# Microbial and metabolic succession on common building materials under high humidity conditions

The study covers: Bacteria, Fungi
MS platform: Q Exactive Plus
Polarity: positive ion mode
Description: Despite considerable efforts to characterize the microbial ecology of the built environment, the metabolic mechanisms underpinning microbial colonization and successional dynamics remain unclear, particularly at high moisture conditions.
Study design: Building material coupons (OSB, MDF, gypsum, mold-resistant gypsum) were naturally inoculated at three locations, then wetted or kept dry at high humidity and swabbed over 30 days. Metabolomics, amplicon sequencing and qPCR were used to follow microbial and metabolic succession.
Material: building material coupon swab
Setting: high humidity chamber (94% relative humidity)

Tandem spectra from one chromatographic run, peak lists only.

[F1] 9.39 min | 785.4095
69.0705 11
253.0837 3
254.0918 49
255.0955 3
266.0919 32
267.0952 3
320.1384 5
321.1458 18
322.1539 100
323.1573 9
333.1316 6
334.1537 34
335.1571 4
390.2159 7

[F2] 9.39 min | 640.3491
75.0267 5
121.0647 60
147.0799 79
149.0230 6
174.0909 38
180.1017 16
191.1179 5
206.1170 100
234.1359 7
251.1387 16
281.8346 5
366.0063 5
444.7657 5
462.4142 5

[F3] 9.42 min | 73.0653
54.1784 29
56.0879 31
59.0541 36
60.2322 30
60.2631 41
73.0654 100

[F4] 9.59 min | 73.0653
52.9439 14
56.0501 17
60.4735 20
68.4621 17
73.0652 100

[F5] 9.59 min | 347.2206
75.0266 74
83.0859 13
93.0369 16
117.0727 11
175.0390 25
177.0540 10
179.0334 9
189.0542 23
227.1061 21
245.1168 100
246.1196 11
286.2190 31
287.2206 10
304.2291 30

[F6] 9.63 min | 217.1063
55.0548 4
69.0704 43
83.0496 20
89.0602 5
101.0599 7
111.0443 51
111.1171 26
129.0544 4
139.1682 4
148.8103 4
155.0699 97
161.0595 7
173.0806 100
217.1053 100

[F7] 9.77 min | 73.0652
56.0503 29
62.6710 14
73.0653 100

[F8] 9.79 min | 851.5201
198.1274 28
210.1274 8
258.1227 5
266.1897 39
270.1231 22
278.1897 10
279.1973 6
326.1843 5
334.2513 20
338.1846 100
339.1880 12
350.1834 6
406.2484 93
407.2507 11

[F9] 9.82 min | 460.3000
196.1116 35
198.1273 22
264.1739 75
266.1894 24
268.1074 34
324.1693 51
332.2358 27
334.2512 40
336.1687 100
337.1718 19
338.1845 54
391.2247 21
392.2305 24
406.2480 43

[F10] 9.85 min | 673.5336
75.0266 100
90.0227 7
93.0369 15
98.9843 7
117.0731 36
119.8583 8
172.1471 7
243.1654 7
286.2182 13
304.2296 13
406.2480 11
469.1508 7
598.1771 8
671.0982 9

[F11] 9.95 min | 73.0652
50.5419 12
55.0549 18
55.7777 14
56.0501 16
56.4379 14
59.6078 13
62.1213 13
65.7936 14
67.7293 15
73.0653 100

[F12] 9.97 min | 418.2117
235.1234 17
251.1537 13
278.0923 25
295.1441 17
318.1237 13
321.1945 100
322.1990 22
332.1392 41
333.1459 21
346.1529 46
347.1585 14
350.1477 16
403.1889 13
418.2131 29

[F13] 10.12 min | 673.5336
63.9140 1
75.0266 100
75.9397 2
93.0369 29
117.0730 41
264.2278 2
286.2205 14
287.2222 2
304.2293 20
328.2646 13
403.2029 2
545.4414 2

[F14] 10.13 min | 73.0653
53.4165 12
54.6710 12
55.0550 15
56.0502 13
56.7956 11
57.6843 12
60.0114 11
73.0655 100

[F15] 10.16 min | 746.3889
121.0647 100
135.0801 5
147.0799 7
160.0753 11
162.0909 5
174.0907 3
176.1066 7
190.1222 4
201.1018 4
203.1174 4
294.1480 5
323.1741 8
341.1842 5
357.1794 22

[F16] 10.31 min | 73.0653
50.8008 16
55.0549 32
60.3384 19
60.6949 21
62.9140 22
73.0653 100

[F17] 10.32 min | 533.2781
63.9495 6
70.9332 7
113.1381 8
174.0901 8
285.8858 9
399.1325 13
533.2794 100

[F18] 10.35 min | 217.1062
53.0515 4
69.0705 28
83.0496 20
101.0602 11
111.0444 49
111.1171 21
135.0804 6
155.0700 100
173.0805 74
174.0840 6
217.1053 94

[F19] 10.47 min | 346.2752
75.0266 100
76.0261 3
93.0370 23
117.0731 20
201.0541 3
230.2112 4
242.2293 4
243.1014 3
245.1168 5
260.2390 2
286.2191 47
287.2222 7
304.2294 47
305.2312 7

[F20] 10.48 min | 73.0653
54.1110 18
60.6416 21
73.0653 100

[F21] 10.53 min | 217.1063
69.0704 22
83.0497 8
89.0603 6
91.0701 4
95.0859 6
101.0600 4
111.0442 39
111.1168 9
135.0805 5
155.0700 66
163.1113 4
173.0801 57
217.1051 100

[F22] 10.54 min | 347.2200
75.0266 100
76.0261 6
76.0300 3
77.0233 3
93.0369 29
117.0730 26
230.2109 6
242.2295 3
245.1167 15
286.2189 45
287.2214 15
304.2294 64
305.2320 23
306.2299 4

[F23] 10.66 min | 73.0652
58.9979 21
62.0848 26
67.0606 28
73.0652 100

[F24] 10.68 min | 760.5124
73.0475 5
166.1946 3
167.0552 3
299.0628 5
301.0588 4
322.1548 5
323.1600 16
334.1555 14
354.3466 3
368.2570 100
369.2013 4
369.2616 6
402.2144 5
570.3132 4

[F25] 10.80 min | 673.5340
75.0267 100
89.0605 2
93.0370 32
117.0732 41
241.9285 2
258.2220 2
286.2194 16
304.2291 26
305.2319 2
328.2637 12
360.2381 3
423.2556 2
449.5366 2

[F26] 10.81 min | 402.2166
69.0703 4
237.1380 16
278.0919 4
290.1281 4
292.1052 5
305.1513 4
305.1998 17
318.1221 80
319.1271 12
333.1455 100
334.1517 46
335.1575 11
346.1550 9
402.2166 34

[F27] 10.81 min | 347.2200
75.0267 100
76.0262 7
83.0862 3
93.0371 17
117.0732 23
189.0562 3
227.1069 4
230.2123 4
245.1167 23
286.2194 61
287.2218 22
288.2175 2
304.2299 53
305.2318 19

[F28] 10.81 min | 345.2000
75.0266 100
93.0369 28
117.0730 31
201.0542 6
215.1060 3
230.2107 5
233.1168 2
242.2294 4
243.1010 10
260.2393 3
261.1115 2
286.2188 60
289.1425 2
304.2293 83

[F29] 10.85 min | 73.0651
53.8539 36
73.0655 100

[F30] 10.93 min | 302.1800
69.0703 2
175.0748 3
189.0903 3
215.1058 2
217.1221 3
227.1064 24
228.1096 6
231.1374 2
245.1168 100
246.1201 27
255.1372 5
283.1687 11
284.1726 4
302.1825 5
